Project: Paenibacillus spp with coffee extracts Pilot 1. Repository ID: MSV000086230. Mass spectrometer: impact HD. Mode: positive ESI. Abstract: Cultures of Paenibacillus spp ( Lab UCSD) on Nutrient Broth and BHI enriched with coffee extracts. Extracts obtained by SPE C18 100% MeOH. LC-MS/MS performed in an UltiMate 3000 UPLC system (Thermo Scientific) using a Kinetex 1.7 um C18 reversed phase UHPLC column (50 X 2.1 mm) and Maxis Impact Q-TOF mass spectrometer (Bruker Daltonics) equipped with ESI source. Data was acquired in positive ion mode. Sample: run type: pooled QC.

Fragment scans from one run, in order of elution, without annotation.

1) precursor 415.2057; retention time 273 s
91.024 3
107.058 11
119.059 100
120.063 9
135.056 13
336.112 6

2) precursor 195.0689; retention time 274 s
70.032 3
83.028 6
95.020 3
98.031 4
109.011 5
110.043 22
121.003 3
123.017 15
124.087 2
132.934 2
138.042 100
139.044 3
154.051 7
184.093 2
195.069 25

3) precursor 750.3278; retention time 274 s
336.111 100
337.114 22
338.117 3
437.188 24
438.192 6

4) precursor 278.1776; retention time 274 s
84.049 6
91.024 50
92.025 4
103.025 4
105.041 72
107.057 4
115.028 15
117.043 72
118.047 6
124.060 5
128.037 6
129.044 26
141.046 12
153.047 3
155.062 37
165.048 3
178.057 38
179.064 46
189.050 4
190.057 13
191.066 100
192.072 26
193.081 20
203.067 40
204.074 34
205.082 58
206.086 7
207.099 3
216.074 4
217.084 14
218.092 71
219.095 15
231.101 6
233.116 70
234.122 12
278.178 31

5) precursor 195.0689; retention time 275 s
70.031 5
83.029 7
95.019 4
98.031 6
109.012 6
110.043 25
111.046 2
121.002 2
123.016 15
124.086 3
138.042 100
139.044 5
150.947 2
154.051 5
195.069 25

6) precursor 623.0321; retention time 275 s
125.966 4
269.925 5
274.919 4
287.935 5
289.931 8
290.915 4
291.926 6
309.941 4
311.937 4
329.948 5
331.944 15
333.940 5
349.956 3
351.951 10
353.948 6
373.956 4
393.963 22
395.958 5
413.971 15
415.966 15
455.983 21
457.978 6
475.990 25
477.985 39
540.004 100
541.008 8
558.015 37
623.031 76

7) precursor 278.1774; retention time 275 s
84.050 5
91.024 52
103.025 7
105.042 73
106.048 4
108.015 3
115.027 14
117.043 66
118.046 6
124.060 3
129.044 27
141.047 12
153.047 4
155.062 32
156.067 6
178.057 30
179.065 44
180.066 3
190.057 11
191.067 100
192.071 31
193.081 15
194.083 3
203.068 37
204.076 32
205.083 52
206.086 7
207.099 6
217.086 18
218.092 60
219.096 10
231.098 5
232.105 4
233.117 72
234.120 15
278.177 19

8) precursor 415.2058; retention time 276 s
104.964 5
107.057 8
119.059 100
120.062 10
130.976 5
135.057 17
136.052 6
186.975 5
252.953 5
266.140 6
294.092 5
316.080 8
334.095 5
336.112 36
337.111 13
391.137 13
409.152 9

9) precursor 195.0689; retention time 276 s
69.011 3
70.032 3
83.029 6
95.021 2
98.031 4
109.011 7
110.044 32
121.001 4
123.017 21
124.087 2
138.042 100
139.045 4
150.945 3
154.051 4
195.068 26

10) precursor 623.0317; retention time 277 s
125.965 5
204.955 3
269.925 4
287.936 5
289.931 8
290.916 4
291.926 4
309.940 4
311.936 4
329.948 5
331.944 13
333.941 4
349.956 4
351.951 8
353.946 6
373.955 4
393.964 22
395.961 4
413.972 15
415.966 11
455.983 21
457.980 7
475.989 22
477.985 38
478.979 4
540.004 100
541.006 9
558.014 33
623.032 76

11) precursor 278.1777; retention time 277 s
84.049 9
91.024 53
92.027 5
98.947 4
103.026 6
105.042 62
106.045 4
115.028 15
117.043 66
118.047 7
128.037 5
129.045 27
130.047 4
141.046 7
154.055 5
155.063 38
156.068 4
178.057 32
179.064 43
180.071 4
190.060 10
191.066 100
192.072 35
193.082 19
202.058 4
203.066 36
204.074 37
205.083 54
206.087 8
216.077 5
218.092 64
219.094 8
231.098 6
233.115 69
234.119 11
278.179 24

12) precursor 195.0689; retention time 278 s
70.032 2
83.029 8
98.031 3
109.012 6
110.044 28
123.016 20
138.042 100
139.045 3
154.050 4
195.068 24

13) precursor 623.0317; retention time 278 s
125.966 4
245.921 4
269.922 4
287.936 5
289.931 7
290.916 5
291.926 4
311.937 4
329.948 5
331.944 13
333.939 4
351.952 8
353.944 4
373.957 4
393.963 24
395.961 4
413.971 15
415.966 15
455.983 20
457.979 7
475.989 23
477.986 36
540.004 100
541.006 10
558.015 35
623.032 83

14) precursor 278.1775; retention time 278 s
84.051 5
91.024 49
103.025 7
105.042 62
106.044 3
115.027 16
117.043 73
118.046 6
128.037 10
129.045 26
141.047 6
153.047 6
155.062 53
156.066 5
178.058 46
179.065 38
180.068 4
190.059 9
191.066 100
192.073 24
193.081 15
202.058 3
203.067 28
204.076 30
205.083 51
206.087 8
207.098 8
215.068 3
216.075 4
217.084 18
218.091 77
219.095 10
231.101 6
233.116 72
234.120 10
278.177 23

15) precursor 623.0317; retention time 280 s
125.966 5
204.955 3
245.922 4
248.964 3
267.927 4
269.923 6
274.919 4
287.936 6
289.931 8
290.915 4
291.926 5
309.941 4
311.937 4
329.948 6
331.944 14
333.941 4
349.955 4
351.951 10
352.937 4
353.948 5
373.956 6
391.966 4
393.965 26
395.959 5
411.974 3
413.971 16
415.966 14
455.983 19
457.979 7
475.989 25
477.986 39
478.983 4
540.004 100
541.007 8
558.015 30
623.031 71

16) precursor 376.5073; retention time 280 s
105.004 8
116.959 7
130.975 12
148.989 11
149.036 100
150.039 8
211.123 7
223.037 5
234.947 10
256.952 6
270.974 5
292.972 8
336.112 14

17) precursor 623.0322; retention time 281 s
125.966 3
269.924 5
287.935 6
289.931 8
291.926 4
311.936 4
329.949 4
331.944 13
333.940 4
349.956 4
351.952 9
353.947 5
373.958 5
393.964 24
395.960 5
413.970 13
415.967 13
416.950 3
455.983 20
457.979 6
475.990 23
477.985 39
478.988 5
540.004 100
541.008 9
558.014 33
623.031 76

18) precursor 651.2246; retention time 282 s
336.111 96
337.095 100
338.099 23
339.101 3

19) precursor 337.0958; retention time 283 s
98.946 50
104.964 28
110.043 23
120.055 12
129.075 21
130.978 15
167.003 17
256.950 10
292.973 21
308.077 100

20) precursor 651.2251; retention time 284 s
336.111 88
337.095 100
338.100 22
339.105 3

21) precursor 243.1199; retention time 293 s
70.032 5
71.917 4
98.033 3
98.946 100
99.952 3
102.939 4
116.959 23
120.054 12
124.058 3
134.972 19
152.984 5
154.051 10
172.089 3
243.121 5

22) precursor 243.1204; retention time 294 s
70.032 7
71.918 3
84.050 3
93.040 3
98.946 100
103.026 7
116.959 36
120.053 10
134.972 25
139.979 5
152.984 7
154.051 20

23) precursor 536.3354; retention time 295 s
151.076 7
195.071 6
202.104 9
213.098 5
218.099 9
222.952 6
229.093 8
230.102 5
246.100 23
247.105 9
247.141 11
257.090 6
258.093 5
259.151 6
275.138 20
276.151 5
286.131 100
287.137 15
300.920 5
303.135 34
304.141 14
363.161 8
364.165 5
443.170 8
461.191 6
497.275 11

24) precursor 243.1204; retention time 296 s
98.031 8
98.946 100
116.959 47
120.054 13
124.063 8
130.976 4
134.972 19
152.984 9
154.052 9
172.090 4
243.119 5

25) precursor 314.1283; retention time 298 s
98.946 2
184.091 8
185.097 2
212.089 15
213.096 2
268.083 100
269.086 20
286.095 6

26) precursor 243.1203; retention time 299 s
98.030 4
98.946 100
99.950 3
116.959 31
117.964 6
120.054 12
124.062 4
134.973 12
139.978 3
152.985 3
154.052 7

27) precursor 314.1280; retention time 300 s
184.092 10
212.090 20
213.092 4
268.083 100
269.086 10
286.094 7

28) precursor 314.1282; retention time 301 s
184.091 9
185.095 3
212.090 13
213.092 3
268.084 100
269.087 14
286.095 5
287.099 2

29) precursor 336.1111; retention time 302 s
98.945 3
110.043 3
116.962 3
129.077 2
134.976 2
308.079 13
336.111 100

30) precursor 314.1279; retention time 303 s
98.946 3
184.093 5
212.090 18
240.086 2
268.083 100
269.086 11
270.088 3
286.091 3
